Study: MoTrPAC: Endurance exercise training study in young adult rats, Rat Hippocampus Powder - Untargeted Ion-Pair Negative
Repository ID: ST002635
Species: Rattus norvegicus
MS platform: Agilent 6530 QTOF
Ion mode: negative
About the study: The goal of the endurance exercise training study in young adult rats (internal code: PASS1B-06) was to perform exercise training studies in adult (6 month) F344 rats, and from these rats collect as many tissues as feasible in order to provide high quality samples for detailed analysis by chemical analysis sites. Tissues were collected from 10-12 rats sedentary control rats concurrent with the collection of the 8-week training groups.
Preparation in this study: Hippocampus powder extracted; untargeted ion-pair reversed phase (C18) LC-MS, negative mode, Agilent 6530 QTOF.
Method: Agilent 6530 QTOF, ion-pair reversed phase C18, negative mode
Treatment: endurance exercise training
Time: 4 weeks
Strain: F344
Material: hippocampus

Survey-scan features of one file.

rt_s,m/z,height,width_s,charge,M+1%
847,1031.034,1.3e3,7,-,-
847,1013.030,1.3e3,13,-,-
847,913.034,1.2e3,5,-,-
847,1122.061,1.2e3,7,-,-
847,955.038,1.1e3,13,2,133
848,251.131,3.0e3,6,-,-
848,1086.621,2.5e3,8,1,40
848,1042.597,2.5e3,6,-,-
848,998.573,2.2e3,7,1,46
848,954.545,2.2e3,7,1,65
848,1099.052,2.0e3,13,-,-
848,1179.055,1.9e3,13,-,-
848,1159.054,1.9e3,21,-,-
848,1150.069,1.7e3,14,-,-
848,1089.050,1.7e3,11,1,73
848,1169.060,1.7e3,16,-,-
848,1167.052,1.7e3,15,-,-
848,910.521,1.7e3,6,-,-
848,1101.054,1.6e3,16,-,-
848,1047.040,1.5e3,20,-,-
848,866.493,1.5e3,5,-,-
848,1049.044,1.5e3,18,-,-
848,1066.048,1.4e3,9,-,-
848,1134.064,1.4e3,13,-,-
848,979.602,1.3e3,4,-,-
848,1068.046,1.3e3,10,-,-
848,1007.050,1.3e3,8,-,-
848,1037.040,1.3e3,16,-,-
848,1016.049,1.3e3,12,-,-
848,1011.030,1.2e3,5,-,-
848,1060.058,1.2e3,13,-,-
848,1152.058,1.2e3,10,-,-
848,958.044,1.2e3,7,-,-
848,996.052,1.2e3,5,-,-
848,822.471,1.2e3,5,-,-
848,1018.062,1.1e3,11,-,-
848,1146.063,1.1e3,11,-,-
848,979.043,1.1e3,6,-,-
848,1128.070,1.1e3,12,-,-
849,572.310,3.0e3,15,1,48
